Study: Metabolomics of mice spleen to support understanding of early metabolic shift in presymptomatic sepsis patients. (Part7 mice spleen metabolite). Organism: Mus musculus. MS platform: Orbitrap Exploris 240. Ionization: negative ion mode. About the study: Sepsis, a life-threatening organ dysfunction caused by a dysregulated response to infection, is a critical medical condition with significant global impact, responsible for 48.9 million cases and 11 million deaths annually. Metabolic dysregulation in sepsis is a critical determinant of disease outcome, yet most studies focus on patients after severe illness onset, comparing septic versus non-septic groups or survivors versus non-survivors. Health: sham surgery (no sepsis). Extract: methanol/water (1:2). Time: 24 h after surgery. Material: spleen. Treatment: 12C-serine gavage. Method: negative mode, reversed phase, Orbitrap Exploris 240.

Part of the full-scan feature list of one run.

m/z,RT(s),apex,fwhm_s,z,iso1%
240.872,119,5.4e4,29,-,-
230.843,119,5.1e4,14,-,-
329.962,119,4.5e4,4,-,-
203.067,119,3.7e4,3,-,-
267.848,119,3.4e4,30,-,-
455.758,120,4.0e4,14,-,-
656.715,121,8.1e4,10,-,-
494.790,121,6.6e4,30,-,-
221.947,121,5.6e4,19,-,-
338.859,121,5.5e4,31,-,-
309.856,121,4.2e4,30,-,-
211.918,121,3.8e4,14,-,-
484.789,121,3.5e4,9,-,-
496.790,121,4.5e4,30,-,-
512.794,121,3.4e4,28,-,-
199.899,122,1.8e5,28,-,-
219.863,122,1.8e5,14,-,-
179.936,122,1.4e5,30,-,-
133.907,122,9.2e4,5,-,-
265.890,122,8.6e4,14,-,-
275.919,122,7.8e4,28,-,-
169.907,122,7.1e4,10,-,-
252.916,122,7.0e4,28,-,-
242.887,122,6.5e4,9,-,-
141.912,122,5.2e4,29,-,-
191.867,122,3.2e4,14,-,-
187.874,123,1.9e5,9,-,-
129.867,123,1.5e5,10,-,-
153.913,123,1.5e5,28,-,-
189.871,123,1.4e5,14,-,-
238.875,123,1.3e5,14,-,-
213.873,123,1.1e5,9,-,-
197.808,123,1.1e5,30,-,-
173.926,123,1.0e5,8,-,-
123.878,123,9.3e4,28,-,-
143.884,123,9.0e4,9,-,-
148.879,123,8.3e4,30,-,-
283.856,123,7.7e4,14,-,-
85.947,123,7.7e4,6,-,-
165.844,123,7.2e4,14,-,-
228.846,123,7.1e4,14,-,-
145.881,123,6.7e4,9,-,-
119.908,123,5.4e4,3,-,-
210.879,123,5.3e4,9,-,-
157.863,123,4.7e4,8,-,-
177.845,123,4.0e4,10,-,-
179.842,123,3.6e4,10,-,-
203.844,123,3.5e4,14,-,-
267.887,123,3.2e4,14,-,-
101.934,123,3.2e4,9,-,-
295.882,123,3.2e4,9,-,-
174.041,124,1.3e5,4,-,-
249.055,124,6.3e4,3,-,-
260.909,125,7.6e4,5,-,-
217.883,125,3.4e4,4,-,-
227.937,126,2.1e5,3,-,-
215.886,126,2.1e5,5,-,-
155.952,126,1.9e5,3,-,-
223.918,126,1.8e5,5,-,-
346.880,126,1.6e5,4,1,14
186.046,126,1.5e5,3,-,-
178.920,126,1.3e5,3,-,-
157.968,126,1.2e5,5,-,-
99.926,126,1.2e5,3,-,-
187.978,126,1.2e5,3,-,-
262.909,126,1.2e5,5,-,-
229.952,126,1.1e5,3,-,-
172.947,126,9.7e4,3,-,-
183.947,126,9.6e4,3,-,-
268.978,126,9.5e4,3,-,-
420.916,126,9.3e4,3,-,-
169.899,126,8.7e4,5,-,-
188.949,126,8.6e4,4,-,-
256.911,126,8.4e4,5,-,-
259.910,126,8.1e4,5,-,-
377.898,126,7.4e4,3,-,-
179.928,126,7.0e4,5,-,-
144.959,126,6.3e4,4,-,-
332.900,126,6.3e4,3,-,-
225.915,126,6.3e4,6,-,-
203.014,126,6.1e4,3,-,-
392.885,126,5.9e4,4,-,-
264.912,126,5.4e4,5,-,-
127.957,126,5.1e4,3,-,-
115.021,126,4.8e4,3,-,-
258.909,126,4.8e4,4,-,-
232.976,126,4.7e4,3,-,-
185.963,126,4.3e4,3,-,-
180.917,126,4.2e4,4,-,-
196.957,126,4.2e4,4,-,-
169.952,126,3.5e4,4,-,-
204.993,126,3.5e4,4,-,-
143.952,126,3.4e4,6,-,-
200.950,126,3.4e4,5,-,-
102.949,127,2.0e5,4,-,-
233.947,127,1.5e5,5,-,-
334.880,127,6.6e4,5,-,-
261.910,127,5.4e4,5,-,-
189.957,127,5.4e4,5,-,-
422.896,127,5.2e4,5,-,-
537.809,127,3.9e4,5,-,-
367.869,127,3.9e4,3,-,-
379.877,127,6.1e4,7,1,15
262.087,127,4.7e4,3,-,-
412.867,127,4.7e4,5,-,-
350.875,128,3.6e4,5,-,-
339.838,130,4.6e4,5,-,-
369.848,130,4.1e4,7,-,-
221.842,130,1.3e5,44,-,-
228.099,130,3.3e4,4,-,-
341.984,132,2.1e5,4,1,12
352.013,132,1.7e5,4,1,13
362.042,132,1.4e5,4,1,11
173.093,132,8.3e4,4,-,-
317.044,132,4.7e4,4,-,-
306.008,132,3.2e4,3,-,-
85.947,136,8.1e4,17,-,-
119.908,136,6.4e4,8,-,-
115.921,136,4.0e4,4,-,-
455.758,139,4.0e4,44,1,37
123.902,140,1.9e5,24,-,-
148.044,140,1.7e5,4,-,-
282.937,140,1.4e5,3,-,-
293.975,140,1.1e5,4,-,-
614.838,140,1.0e5,4,1,19
272.909,140,9.0e4,4,-,-
360.954,140,9.0e4,4,-,-
102.934,140,8.1e4,7,-,-
451.905,140,7.9e4,3,-,-
248.976,140,6.9e4,3,-,-
274.906,140,5.3e4,4,-,-
205.936,140,5.1e4,131,-,-
338.972,140,4.8e4,3,-,-
284.935,140,4.5e4,3,-,-
439.904,140,3.3e4,4,-,-
157.872,141,1.9e5,5,-,-
136.863,141,1.4e5,5,-,-
159.869,141,5.7e4,4,-,-
410.902,141,4.6e4,4,-,-
283.946,141,4.4e4,3,-,-
301.982,141,4.3e4,4,-,-
145.941,141,4.1e4,6,-,-
210.884,141,4.1e4,4,-,-
218.867,142,3.5e4,40,-,-
315.864,143,4.2e4,86,-,-
235.076,144,4.3e4,4,-,-
136.902,144,4.1e4,44,-,-
102.934,145,7.0e4,8,-,-
256.955,148,8.5e4,17,-,-
326.830,148,5.6e4,16,1,22
197.890,148,4.1e4,6,-,-
138.907,148,4.0e4,9,-,-
153.900,148,3.6e4,6,-,-
185.884,148,3.2e4,8,-,-
126.881,149,1.1e5,6,-,-
128.878,149,7.7e4,6,-,-
164.836,149,7.3e4,6,-,-
187.861,149,6.3e4,5,-,-
344.866,149,5.8e4,23,-,-
183.848,149,5.5e4,5,-,-
189.858,149,4.0e4,6,-,-
339.838,149,4.0e4,6,-,-
358.988,149,3.9e4,4,-,-
238.858,149,3.7e4,5,-,-
248.887,149,3.6e4,6,-,-
193.877,149,3.6e4,6,-,-
334.838,149,3.6e4,8,-,-
92.920,149,3.2e4,4,-,-
359.996,149,5.3e4,3,-,-
267.848,149,3.5e4,17,-,-
219.845,150,2.0e5,121,-,-
111.020,150,1.3e5,4,-,-
265.851,150,5.1e4,44,-,-
145.941,152,4.2e4,9,-,-
240.872,153,5.3e4,100,-,-
102.934,154,6.8e4,5,-,-
123.902,157,1.8e5,9,-,-
272.958,157,1.5e5,4,-,-
228.968,157,7.9e4,4,-,-
290.874,157,7.5e4,5,-,-
210.879,157,6.6e4,53,-,-
179.842,157,3.3e4,39,-,-
254.897,158,1.5e5,4,-,-
288.877,158,8.3e4,5,-,-
298.906,158,7.4e4,5,-,-
218.939,158,7.3e4,4,-,-
102.933,158,6.7e4,5,-,-
300.903,158,4.1e4,4,-,-
256.894,158,3.3e4,3,-,-
292.871,158,3.1e4,4,-,-
213.873,159,1.3e5,100,-,-
230.843,159,5.0e4,41,-,-
126.874,159,4.7e4,81,-,-
177.845,159,4.0e4,19,-,-
203.844,159,4.0e4,16,-,-
227.901,159,3.9e4,123,-,-
145.941,160,5.1e4,9,-,-
304.145,160,4.5e4,5,-,-
85.947,161,2.0e5,5,-,-
101.934,161,1.5e5,3,-,-
134.895,161,1.0e5,4,-,-
115.921,161,9.7e4,5,-,-
163.897,161,9.4e4,5,-,-
130.936,161,8.6e4,5,-,-
99.926,161,7.5e4,5,-,-
98.939,161,5.3e4,4,-,-
121.904,161,5.1e4,5,-,-
147.947,161,4.1e4,8,-,-
165.894,161,4.0e4,8,-,-
145.923,161,3.6e4,14,-,-
199.851,161,3.3e4,5,-,-
127.942,161,3.2e4,3,-,-
403.105,163,3.8e4,4,-,-
136.863,164,8.9e4,8,-,-
358.107,164,3.3e4,4,-,-
461.795,164,3.7e4,42,-,-
125.899,166,6.7e4,135,-,-
123.902,166,1.7e5,4,-,-
482.790,166,3.5e4,10,-,-
102.934,168,7.8e4,9,-,-
463.794,168,5.8e4,121,-,-
145.941,168,4.7e4,7,-,-
133.907,169,1.2e5,56,-,-
265.890,169,1.0e5,100,-,-
242.887,169,7.7e4,101,-,-
117.936,169,4.3e4,78,-,-
199.899,170,2.0e5,123,-,-
129.867,170,1.8e5,53,-,-
143.884,170,1.1e5,73,-,-
303.913,170,1.0e5,102,-,-
173.876,170,3.7e4,37,-,-
189.871,171,1.6e5,120,-,-
283.856,171,9.1e4,32,-,-
165.844,171,7.8e4,53,-,-
157.863,171,5.4e4,79,-,-
285.853,171,5.2e4,14,-,-
171.879,171,5.2e4,52,-,-
104.929,171,3.6e4,205,-,-
85.947,172,2.0e5,5,-,-
101.934,172,1.6e5,3,-,-
134.895,172,1.3e5,3,-,-
115.921,172,1.3e5,3,-,-
197.808,172,1.3e5,15,-,-
195.811,172,9.4e4,14,-,-
99.926,172,9.4e4,3,-,-
163.897,172,8.8e4,3,-,-
130.936,172,8.8e4,4,-,-
228.846,172,7.5e4,101,-,-
121.904,172,7.3e4,4,-,-
98.939,172,6.6e4,3,-,-
199.805,172,5.5e4,13,-,-
147.947,172,4.5e4,5,-,-
200.859,172,4.4e4,5,-,-
117.929,172,4.3e4,35,-,-
142.914,172,4.2e4,4,-,-
136.892,172,4.2e4,3,-,-
83.931,172,3.9e4,3,-,-
127.942,172,3.4e4,4,-,-
158.939,172,3.3e4,5,-,-
261.851,172,3.3e4,8,-,-
174.926,172,3.3e4,5,-,-
295.882,173,4.3e4,101,-,-
216.870,173,4.0e4,45,-,-
123.878,173,1.1e5,102,-,-
151.897,173,4.0e4,101,-,-
267.887,173,3.8e4,98,-,-
322.045,174,6.4e4,5,-,-
293.885,176,1.4e5,102,-,-
148.879,176,9.7e4,103,-,-
145.881,176,7.5e4,70,-,-
308.162,176,5.3e4,5,-,-
218.868,176,3.6e4,15,-,-
469.782,176,3.2e4,31,-,-
238.875,177,1.4e5,121,-,-
159.860,177,3.6e4,18,-,-
263.071,178,3.7e4,4,-,-
260.125,180,1.5e5,5,1,13
220.909,182,7.4e4,123,-,-
93.909,183,3.2e4,127,-,-
195.907,185,3.7e4,83,-,-
324.000,185,3.4e4,4,-,-
332.031,185,1.3e5,4,-,-
322.003,185,1.0e5,4,-,-
311.974,185,9.0e4,4,-,-
313.971,185,5.4e4,4,-,-
157.872,186,1.2e5,16,-,-
102.934,186,8.9e4,36,-,-
611.718,186,4.0e4,31,-,-
159.869,186,3.3e4,15,-,-
161.926,187,3.9e4,107,-,-
98.907,187,3.6e4,19,-,-
455.787,188,3.8e4,90,-,-
484.790,190,3.5e4,78,-,-
123.902,192,1.7e5,4,-,-
133.907,192,1.2e5,19,-,-
498.785,192,6.4e4,110,-,-
500.785,192,5.0e4,99,-,-
275.919,193,9.3e4,123,-,-
352.853,193,8.3e4,99,-,-
252.916,193,1.0e5,102,-,-
119.907,193,5.8e4,4,-,-
115.921,193,3.4e4,4,-,-
216.872,193,3.2e4,21,-,-
342.825,193,3.1e4,45,-,-
322.045,195,5.5e4,4,-,-
288.156,195,3.5e4,4,-,-
123.902,196,1.7e5,10,-,-
136.863,196,1.0e5,10,-,-
304.145,196,7.3e4,5,-,-
145.941,197,4.9e4,34,-,-
496.790,198,5.5e4,124,-,-
230.115,199,3.4e4,5,-,-
366.943,201,1.1e5,4,1,13
387.001,201,1.0e5,5,1,16
376.972,201,9.1e4,4,-,-
288.084,201,6.2e4,4,-,-
402.920,201,3.9e4,5,-,-
276.102,201,4.1e4,4,-,-
187.861,201,3.8e4,10,-,-
249.091,202,4.7e4,5,-,-
119.908,204,6.9e4,6,-,-
646.686,205,3.1e4,19,-,-
309.856,206,4.9e4,123,-,-
453.786,208,7.2e4,110,-,-
244.130,210,9.0e4,5,-,-
133.907,210,1.2e5,20,-,-
228.897,210,3.3e4,123,-,-
123.902,211,1.9e5,9,-,-
145.941,211,4.9e4,23,-,-
203.104,213,9.1e4,5,-,-
318.016,213,7.1e4,5,-,-
307.987,213,5.6e4,4,-,-
153.913,214,1.9e5,123,-,-
123.902,214,1.8e5,11,-,-
297.958,214,4.5e4,4,-,-
216.870,214,3.9e4,37,-,-
216.870,215,4.0e4,13,-,-
323.029,216,4.1e4,5,-,-
102.934,217,8.0e4,8,-,-
115.921,221,3.3e4,5,-,-
102.934,223,7.9e4,113,-,-
165.005,226,4.4e4,4,-,-
167.021,227,8.5e4,6,-,-
465.787,229,1.3e5,84,-,-
187.861,229,3.9e4,9,-,-
512.794,229,3.7e4,79,-,-
155.910,229,6.2e4,122,-,-
123.902,230,1.8e5,10,-,-
276.018,230,9.5e4,4,-,-
264.981,230,9.1e4,3,-,-
342.997,230,8.1e4,4,-,-
596.882,230,6.5e4,4,1,22
117.936,230,4.6e4,29,-,-
231.020,230,4.5e4,4,-,-
389.003,230,4.3e4,4,-,-
433.948,230,4.2e4,4,-,-
254.952,230,4.1e4,4,-,-
360.099,230,3.6e4,3,-,-
509.797,230,3.4e4,47,-,-
392.945,230,3.3e4,4,-,-
248.887,230,3.3e4,11,-,-
133.907,231,1.2e5,41,-,-
169.907,231,7.5e4,123,-,-
179.936,232,1.7e5,137,-,-
226.901,235,8.8e4,123,-,-
122.894,235,6.1e4,128,-,-
119.908,237,5.8e4,5,-,-
101.934,237,4.4e4,5,-,-
115.921,237,3.2e4,9,-,-
123.902,238,1.8e5,5,-,-
224.921,238,3.3e4,122,-,-
656.715,240,1.2e5,46,-,-
294.110,240,3.9e4,5,-,-
123.902,241,1.9e5,4,-,-
285.073,241,1.5e5,4,-,-
286.081,241,5.4e4,4,-,-
275.044,241,3.9e4,4,-,-
606.945,241,3.7e4,4,1,30
187.109,242,1.7e5,5,1,7
141.912,243,6.6e4,136,-,-
216.870,244,3.8e4,25,-,-
657.717,246,3.9e4,46,-,-
223.902,247,1.5e5,123,-,-
218.868,247,3.1e4,19,-,-
91.912,248,9.6e4,136,-,-
511.793,249,1.6e5,80,-,-
346.864,249,3.7e4,38,-,-
123.902,249,1.8e5,15,-,-
233.931,249,1.7e5,137,-,-
203.890,249,5.4e4,8,-,-
159.894,249,5.0e4,43,-,-
156.895,249,4.3e4,27,-,-
741.804,249,4.3e4,6,-,-
157.931,249,4.2e4,8,-,-
164.895,249,3.5e4,44,-,-
389.003,250,1.9e5,5,-,-
596.882,250,1.7e5,6,1,32
213.918,250,1.0e5,6,-,-
158.908,250,9.6e4,10,-,-
332.968,250,9.4e4,5,-,-
